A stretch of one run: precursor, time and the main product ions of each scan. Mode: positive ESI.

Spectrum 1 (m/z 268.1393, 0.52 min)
main peaks: 138.044; 137.043; 136.058; 132.099; 119.032. other peaks: 152.053; 135.028; 120.040; 110.034; 109.046; 94.037; 86.094.

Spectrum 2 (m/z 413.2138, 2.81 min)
main peaks: 356.883; 252.877; 229.115; 228.253; 171.113; 143.115; 143.078; 135.091; 135.026; 110.066; 87.063; 86.091; 86.054; 53.003.

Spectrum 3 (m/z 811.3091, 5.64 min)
main peaks: 427.138; 426.140; 425.136. other peaks: 704.151; 616.878; 425.195; 423.448; 290.933; 209.088; 184.113; 184.070; 172.877; 129.105.

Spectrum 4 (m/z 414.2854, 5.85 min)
main peaks: 323.230; 323.186; 267.121; 219.171; 161.080; 158.010; 149.058; 137.076; 130.083; 119.082; 108.050; 107.044; 101.062; 53.916.

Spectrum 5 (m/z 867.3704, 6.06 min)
main peaks: 455.169; 454.171; 453.169.

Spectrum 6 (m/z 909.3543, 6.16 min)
main peaks: 714.209; 499.167; 497.003; 494.359; 493.336; 492.140; 438.197; 437.192; 421.026; 378.084; 377.972; 377.033; 170.172; 136.058.

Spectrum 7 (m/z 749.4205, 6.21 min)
main peaks: 691.316; 612.168; 498.286; 471.279; 453.172; 438.200; 437.193; 413.098; 319.024; 310.959; 281.133; 197.039; 184.074; 119.084.

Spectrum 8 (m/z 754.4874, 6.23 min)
main peaks: 453.159; 438.196; 437.193; 384.239; 184.071. other peaks: 615.171; 439.206; 371.178; 352.962; 343.141; 311.292; 238.950; 155.967; 96.079.

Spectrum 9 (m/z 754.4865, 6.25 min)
main peaks: 439.202; 438.195; 437.193. other peaks: 568.925; 528.221; 481.365; 405.265; 373.356; 317.733; 281.150; 265.132; 184.075; 158.015; 156.169.

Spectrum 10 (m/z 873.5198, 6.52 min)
main peaks: 597.335; 596.333; 595.332; 335.150. other peaks: 687.618; 614.344; 613.334; 594.213; 541.265; 540.257; 353.162; 317.144; 282.291; 104.104.

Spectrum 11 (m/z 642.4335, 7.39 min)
main peaks: 640.416; 639.410; 567.381; 526.285; 487.096; 365.288; 364.347; 364.281; 352.313; 302.140; 301.142; 185.177; 177.109; 133.084.

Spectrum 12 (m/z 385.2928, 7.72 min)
main peaks: 385.294; 324.326. other peaks: 369.353; 367.758; 324.268; 264.272; 196.208; 187.143; 185.039; 182.068; 176.062; 165.087; 118.086; 84.076.

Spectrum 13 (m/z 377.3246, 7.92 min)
main peaks: 377.323; 373.053; 264.211; 218.130; 199.143; 192.010; 183.081; 182.082; 169.069; 167.080; 152.136; 148.073; 143.082; 85.097.

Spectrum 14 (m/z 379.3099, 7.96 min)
main peaks: 379.309; 195.092; 182.082. other peaks: 377.337; 319.187; 237.134; 227.086; 214.096; 213.004; 184.072; 178.054; 175.103; 107.963; 107.048.

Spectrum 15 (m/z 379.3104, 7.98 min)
main peaks: 379.311; 182.083. other peaks: 237.128; 232.195; 209.106; 196.094; 183.084; 169.095; 163.022; 159.119; 150.102; 122.066; 110.072; 102.857.

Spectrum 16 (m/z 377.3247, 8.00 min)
main peaks: 223.122; 210.101; 196.083; 195.089; 183.100; 182.081; 181.053; 169.115; 163.034; 143.083; 142.946; 135.114; 134.018; 89.057.

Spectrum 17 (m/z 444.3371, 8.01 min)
main peaks: 444.334; 424.319; 413.250; 404.352; 303.249; 302.188; 257.139; 230.233; 223.960; 218.117; 196.141; 184.073; 137.050; 86.092.

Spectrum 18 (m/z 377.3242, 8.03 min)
main peaks: 368.867; 335.183; 227.023; 205.129; 195.090; 189.088; 182.083; 172.117; 144.085; 143.082; 135.114; 132.094; 107.046; 98.979.

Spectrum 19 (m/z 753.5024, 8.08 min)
main peaks: 389.247; 388.245; 184.071. other peaks: 613.602; 570.515; 397.234; 362.274; 361.817; 341.315; 194.117; 172.102; 144.922; 119.082; 104.109.

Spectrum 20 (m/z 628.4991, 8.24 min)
main peaks: 628.500; 452.427; 415.252; 371.223; 341.302; 327.207; 196.067; 184.067; 133.082; 132.840; 132.085; 127.848; 104.104; 89.054.

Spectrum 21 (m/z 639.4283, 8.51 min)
main peaks: 639.428; 528.307; 220.176; 219.172. other peaks: 584.363; 527.293; 496.409; 495.400; 205.118; 140.066; 133.086; 121.097; 96.111; 91.049.

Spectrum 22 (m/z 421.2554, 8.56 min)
main peaks: 421.255; 365.192; 309.133; 172.136; 171.135; 154.057; 153.051; 99.037. other peaks: 326.305; 240.143; 236.103; 111.094; 96.077; 77.036.

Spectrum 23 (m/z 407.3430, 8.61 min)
main peaks: 407.342; 184.072; 182.082. other peaks: 405.317; 343.202; 265.272; 264.266; 209.103; 207.061; 196.095; 195.089; 146.029; 124.997; 111.111.

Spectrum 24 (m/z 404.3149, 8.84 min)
main peaks: 402.409; 306.134; 267.143; 264.267; 262.250; 221.172; 209.100; 205.124; 184.073; 166.083; 131.044; 121.071; 120.077; 106.061.

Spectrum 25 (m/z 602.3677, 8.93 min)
main peaks: 602.368; 543.348; 542.343; 490.238; 430.225; 310.165; 293.153; 292.154; 274.143; 256.131; 246.150; 228.137. other peaks: 247.163; 234.114.

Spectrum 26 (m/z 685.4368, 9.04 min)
main peaks: 685.440; 629.417; 608.434; 607.431; 566.369; 547.552; 547.494; 497.276; 379.361; 318.178; 235.134; 200.099; 184.071; 124.082.

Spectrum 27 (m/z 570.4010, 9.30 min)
main peaks: 270.097; 269.103; 252.092; 251.091; 233.077; 205.085. other peaks: 421.308; 394.307; 248.180; 206.088; 187.076; 164.003; 163.141; 101.065.

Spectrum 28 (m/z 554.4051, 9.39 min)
main peaks: 552.357; 551.348; 412.384; 411.381; 381.396; 380.389; 340.212; 251.084; 235.268; 210.068; 207.069; 185.077; 109.113; 98.982.

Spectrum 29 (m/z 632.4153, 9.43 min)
main peaks: 632.411; 630.398; 575.348; 572.388; 520.287; 293.173; 269.102; 266.139; 252.091; 251.092; 233.079; 210.076; 184.091; 184.067.

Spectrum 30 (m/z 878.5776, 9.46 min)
main peaks: 810.609; 731.414; 637.300; 619.291; 603.537; 581.238; 563.225; 528.304; 527.301; 472.237; 471.239; 415.173; 266.004; 184.073.

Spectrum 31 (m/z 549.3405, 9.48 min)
main peaks: 549.341; 547.382; 546.373; 491.337; 489.319; 439.229; 437.213; 434.251; 411.382; 377.190; 225.074; 183.064; 167.067; 165.053.

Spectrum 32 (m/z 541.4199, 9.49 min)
main peaks: 370.262; 281.137; 265.123; 264.122; 262.104; 236.124; 225.074; 220.097; 192.138; 190.125; 183.063; 161.056; 137.056; 107.044.

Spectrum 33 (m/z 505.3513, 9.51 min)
main peaks: 505.351; 503.328; 502.413; 423.224; 394.231; 393.226; 391.209; 357.166; 282.100; 281.290; 281.096; 202.176; 124.080; 107.083.

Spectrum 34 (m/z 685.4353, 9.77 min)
main peaks: 685.438; 645.308; 644.298; 643.288; 609.398; 573.316; 553.341; 533.416; 495.326; 465.321; 423.283; 309.096; 165.072; 87.045.

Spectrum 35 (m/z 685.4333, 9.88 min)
main peaks: 685.433; 683.573; 580.414; 477.319; 269.154; 267.142; 264.271; 252.267; 208.132; 175.130; 136.068; 134.071; 132.097; 86.093.

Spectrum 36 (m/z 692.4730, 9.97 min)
main peaks: 692.474; 690.522; 689.640; 689.516; 633.453; 632.446; 610.464; 580.345; 499.347; 386.213; 360.321; 340.214; 185.076; 184.073.

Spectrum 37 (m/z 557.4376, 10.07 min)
main peaks: 557.437. other peaks: 555.572; 555.353; 554.576; 554.565; 517.380; 508.252; 405.321; 312.138; 264.265; 169.108; 167.079; 161.086; 120.076.

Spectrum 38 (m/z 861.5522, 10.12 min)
main peaks: 693.358; 675.355; 637.299; 619.287; 582.242; 581.238; 563.226; 528.305; 527.299; 472.239; 471.237; 416.179; 415.175. other peaks: 731.416.

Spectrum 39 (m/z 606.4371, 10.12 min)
main peaks: 606.440; 546.419; 435.293; 434.288; 388.283; 323.168; 322.165; 304.152; 276.160; 258.146. other peaks: 547.419; 305.161; 263.142; 192.068.

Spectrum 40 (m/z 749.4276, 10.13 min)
main peaks: 746.497; 745.495; 667.481; 620.290; 605.543; 604.540; 472.239; 471.237; 334.159; 305.150; 227.197; 184.071; 179.133; 128.025.

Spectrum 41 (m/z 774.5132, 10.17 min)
main peaks: 774.513; 772.497; 715.492; 714.490; 334.163; 295.119; 277.104; 184.071. other peaks: 712.468; 408.239; 352.178; 351.181; 337.130; 336.172.

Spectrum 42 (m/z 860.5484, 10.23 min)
main peaks: 860.552; 858.532; 725.556; 666.489; 602.536; 564.245; 379.186; 360.176; 358.169; 322.131; 283.997; 221.146; 184.069; 124.082.

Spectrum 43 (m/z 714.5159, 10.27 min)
main peaks: 711.632; 610.464; 577.521; 575.496; 339.285; 308.143; 307.086; 279.087; 251.092; 225.076; 184.072; 175.133; 132.100; 86.092.

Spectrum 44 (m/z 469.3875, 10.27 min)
main peaks: 469.388; 396.917; 328.307; 327.373; 327.306; 326.305; 324.361; 323.351; 322.348; 280.297; 112.107; 105.069. other peaks: 304.266; 184.068.

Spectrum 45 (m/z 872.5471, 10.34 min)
main peaks: 872.550; 813.562; 391.192. other peaks: 869.587; 815.572; 812.519; 792.577; 575.500; 507.306; 430.224; 405.232; 390.189; 355.175; 184.071.

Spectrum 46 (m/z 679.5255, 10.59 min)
main peaks: 679.528; 607.389; 567.405; 536.502; 521.392; 465.331; 437.338; 409.271; 392.257; 391.258; 353.209; 279.133; 251.142; 247.260.

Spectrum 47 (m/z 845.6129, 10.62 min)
main peaks: 845.612; 843.596; 842.572; 782.568; 781.552; 780.552; 721.487; 617.516; 299.099; 298.102; 297.091; 279.083; 184.069; 117.094.

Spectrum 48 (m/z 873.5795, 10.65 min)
main peaks: 873.579; 870.611; 813.552; 780.570; 749.522; 745.476; 738.565; 610.403; 405.292; 361.204; 354.166; 284.002; 208.115; 184.066.

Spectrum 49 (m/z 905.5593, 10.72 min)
main peaks: 905.557; 903.594; 902.590; 901.616; 739.551; 738.550; 721.498; 605.412; 481.312; 424.210; 408.154; 390.196; 364.171; 175.127.

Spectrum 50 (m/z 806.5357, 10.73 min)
main peaks: 804.556; 747.492; 740.555; 739.551; 738.549; 623.501; 489.302; 367.172; 365.164; 311.112; 264.262; 184.075; 110.065; 83.057.

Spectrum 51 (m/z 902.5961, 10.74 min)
main peaks: 902.594; 900.597; 899.598; 898.660; 738.544; 479.257; 462.257; 424.197; 423.203; 407.188; 405.188; 367.136; 349.127; 118.086.

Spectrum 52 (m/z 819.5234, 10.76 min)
main peaks: 819.520; 817.669; 817.568; 816.553; 760.542; 760.503; 759.498; 618.610; 323.113; 285.090; 283.117; 265.272; 264.269; 184.073.

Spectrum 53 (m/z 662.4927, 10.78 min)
main peaks: 662.498; 660.486; 659.496; 659.433; 563.427; 552.345; 550.375; 523.464; 438.246; 380.205; 339.282; 283.182; 264.265; 124.083.

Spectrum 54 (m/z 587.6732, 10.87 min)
main peaks: 587.672. other peaks: 585.429; 584.727; 569.554; 545.478; 431.435; 411.442; 288.221; 253.013; 235.153; 206.151; 176.110; 137.159; 127.067.

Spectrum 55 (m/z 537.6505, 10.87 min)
main peaks: 300.371; 299.370; 283.342; 282.339; 281.351; 280.327. other peaks: 485.568; 459.400; 318.861; 310.373; 284.347; 264.321; 254.300; 189.982.

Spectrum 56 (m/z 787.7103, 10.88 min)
main peaks: 787.711; 617.634; 184.110. other peaks: 785.754; 727.676; 725.653; 724.646; 705.681; 666.617; 307.191; 188.137; 186.115; 127.870; 86.109.

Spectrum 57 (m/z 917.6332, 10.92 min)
main peaks: 917.634; 915.613; 914.602; 860.571; 855.574; 854.563; 781.542; 754.567; 439.232; 418.187; 390.190; 351.103; 171.084; 111.040.

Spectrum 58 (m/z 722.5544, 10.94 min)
main peaks: 722.559; 720.630; 719.499; 666.487; 578.521; 542.496; 392.205; 336.146; 316.118; 290.137; 244.130; 184.069; 179.037; 146.985.

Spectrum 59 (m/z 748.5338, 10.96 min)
main peaks: 748.533; 745.559; 689.513; 688.512; 184.073. other peaks: 690.519; 667.533; 666.532; 604.531; 576.387; 555.417; 467.382; 211.059; 200.096.

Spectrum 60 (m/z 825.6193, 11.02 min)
main peaks: 825.619; 504.302; 448.233; 394.181; 392.177; 374.160; 353.181; 352.171; 335.172; 334.164; 332.156; 328.149; 303.982; 279.084.

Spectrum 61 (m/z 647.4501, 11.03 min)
main peaks: 647.450; 462.282; 434.291; 378.221; 323.173; 322.164; 306.155; 304.153; 286.143; 263.128; 229.067; 217.122; 211.058; 193.048.

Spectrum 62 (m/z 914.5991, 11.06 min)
main peaks: 914.598; 912.657; 911.636; 490.330; 481.252; 474.243; 438.208; 425.179; 419.189; 407.166; 379.207; 378.193; 351.105; 311.114.

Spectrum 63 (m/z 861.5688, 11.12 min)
main peaks: 861.572; 859.605; 858.616; 858.604; 802.680; 725.566; 689.425; 579.544; 560.320; 351.120; 346.129; 238.137; 186.120; 146.975.

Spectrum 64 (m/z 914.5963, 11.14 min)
main peaks: 914.595; 912.630; 911.625; 781.538; 780.542; 445.244; 407.168; 379.192; 378.193; 353.121; 351.107; 226.948; 200.959; 101.069.

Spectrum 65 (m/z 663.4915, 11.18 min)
main peaks: 663.490; 661.656; 661.514; 661.464; 435.274; 421.270. other peaks: 577.471; 549.470; 334.231; 304.896; 253.272; 252.263; 251.088; 205.084.

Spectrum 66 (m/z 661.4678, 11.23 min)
main peaks: 661.464; 659.513; 658.513; 513.443; 506.356; 477.319; 319.207; 260.252; 123.037. other peaks: 550.373; 523.472; 507.334; 145.082; 145.061.

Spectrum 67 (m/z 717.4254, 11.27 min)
main peaks: 717.422; 647.449; 578.521; 577.510; 575.502; 498.283; 497.279; 441.225. other peaks: 649.461; 221.152; 194.156; 184.071; 151.110; 111.061.

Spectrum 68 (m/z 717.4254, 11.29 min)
main peaks: 717.421; 649.463; 587.428; 577.514; 576.506; 575.506; 535.327; 499.281; 498.281; 497.279; 420.237; 364.178; 184.070; 160.033.

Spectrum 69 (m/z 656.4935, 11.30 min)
main peaks: 656.489; 615.675; 589.532; 588.541; 545.372; 544.384; 266.246; 249.076; 225.073; 214.129; 190.016; 157.099; 131.073; 82.080.

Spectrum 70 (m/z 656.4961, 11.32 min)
main peaks: 656.487; 589.528; 588.530; 544.357; 478.314; 326.200; 325.748; 227.074; 226.078; 225.073; 207.062; 197.076; 180.072; 179.064.

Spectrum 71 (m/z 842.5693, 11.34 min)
main peaks: 842.570; 782.554; 364.174. other peaks: 840.612; 840.529; 839.619; 783.555; 599.496; 365.177; 347.166; 346.162; 309.126; 297.094; 124.086.

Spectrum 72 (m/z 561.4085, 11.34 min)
main peaks: 561.405; 559.515; 548.223; 518.482; 487.264; 449.286; 388.656; 355.182; 337.204; 337.167; 310.306; 269.251; 247.264; 145.066.

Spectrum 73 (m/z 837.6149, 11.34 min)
main peaks: 834.542; 833.532; 782.556; 477.299; 365.176; 364.173; 347.164; 346.162; 318.165; 300.157; 282.142; 277.113. other peaks: 780.541; 476.296.

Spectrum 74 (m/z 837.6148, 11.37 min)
main peaks: 835.547; 834.537; 833.530; 782.549; 721.464; 476.298; 365.177; 364.174; 347.165; 346.164; 318.170; 296.124; 295.113; 272.164.

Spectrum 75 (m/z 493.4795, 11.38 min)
main peaks: 493.480; 455.542; 451.380; 426.882; 382.338; 381.876; 381.334; 370.111; 326.223; 309.177; 269.819; 269.185; 223.171; 153.154.

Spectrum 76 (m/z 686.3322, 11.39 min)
main peaks: 430.175; 429.168; 361.099; 360.099; 359.096; 356.137; 355.137; 341.083; 281.103; 239.139; 225.116; 225.084; 221.123; 167.088.

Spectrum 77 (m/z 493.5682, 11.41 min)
main peaks: 493.567; 383.408; 382.406; 381.403; 270.235; 269.234; 254.125; 239.118; 233.066; 185.048; 180.233; 162.111; 104.048; 80.972.

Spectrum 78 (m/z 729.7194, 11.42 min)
main peaks: 727.781; 726.777; 667.735; 663.719; 662.710; 661.708; 591.718; 542.678; 293.280; 225.199; 225.158; 184.141; 147.035; 90.119.

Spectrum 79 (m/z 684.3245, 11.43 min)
main peaks: 684.326; 431.163; 430.164; 429.165; 359.089; 356.136; 355.272; 355.131; 341.077; 313.171; 295.157; 243.130; 239.135; 225.114.

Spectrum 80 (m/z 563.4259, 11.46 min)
main peaks: 563.431; 560.528; 451.300; 395.400; 341.314; 310.312; 282.275; 282.210; 264.263; 256.177; 189.084; 176.064; 174.152; 132.097.

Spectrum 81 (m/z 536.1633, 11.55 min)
main peaks: 346.971; 344.980; 302.058; 300.059; 299.301; 299.060; 282.277; 281.051; 264.261; 239.096; 223.069; 167.053; 149.044; 147.063.

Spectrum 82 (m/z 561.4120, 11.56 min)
main peaks: 561.418; 559.513; 559.379; 521.383; 499.053; 450.291; 449.288; 337.195; 337.165; 279.921; 255.237; 202.167; 169.054; 52.896.

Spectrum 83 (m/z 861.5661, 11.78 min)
main peaks: 861.571; 859.617; 858.607; 858.529; 802.561; 801.540; 795.582; 702.792; 691.492; 385.181; 351.112; 350.171; 311.111; 97.095.

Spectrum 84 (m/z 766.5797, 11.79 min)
main peaks: 766.575; 764.616; 763.603; 762.511; 723.501; 641.508; 631.498; 628.552; 627.531; 625.505; 603.537; 503.303; 339.294; 164.006.

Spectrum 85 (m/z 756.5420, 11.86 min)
main peaks: 756.533; 369.149; 253.069; 235.060; 185.074; 184.070; 178.962; 146.984. other peaks: 712.381; 655.494; 355.059; 323.184; 149.134; 101.066.

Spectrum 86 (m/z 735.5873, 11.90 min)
main peaks: 735.588; 651.523; 539.407; 523.405; 521.392; 493.398; 409.268; 393.261; 392.261; 391.258; 363.264; 279.129; 253.069; 184.071.

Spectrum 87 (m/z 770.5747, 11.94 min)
main peaks: 628.533; 627.522; 437.215; 383.165; 382.151; 381.152; 325.094; 307.081; 289.067; 279.080; 267.086; 263.093; 184.071; 165.127.

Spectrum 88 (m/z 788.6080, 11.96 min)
main peaks: 788.598; 786.604; 785.581; 784.584; 708.461; 627.535; 291.180; 185.070; 184.072; 155.003; 124.997. other peaks: 539.339; 447.211; 164.004.

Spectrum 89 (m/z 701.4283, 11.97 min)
main peaks: 647.384; 646.368; 645.372; 633.518; 355.062; 335.219; 299.058; 184.071; 124.995. other peaks: 701.426; 699.679; 390.255; 381.263; 336.214.

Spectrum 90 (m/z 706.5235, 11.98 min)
main peaks: 706.520; 704.582; 647.379; 645.366; 605.545; 418.256; 335.227; 262.246; 185.074; 184.071; 115.989; 111.111; 104.105. other peaks: 244.836.

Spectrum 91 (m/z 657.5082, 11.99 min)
main peaks: 657.508; 655.477; 473.842; 375.260; 374.349; 356.295; 353.247; 319.223; 213.112; 205.158; 155.108; 142.140; 120.964. other peaks: 484.486.

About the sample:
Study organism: Homo sapiens
Acquired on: maXis
Preparation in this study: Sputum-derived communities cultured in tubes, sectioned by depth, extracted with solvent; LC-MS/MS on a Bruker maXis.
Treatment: untreated
Material: sputum culture section
Study: 3D WinCF Tubes
Keywords: cystic fibrosis
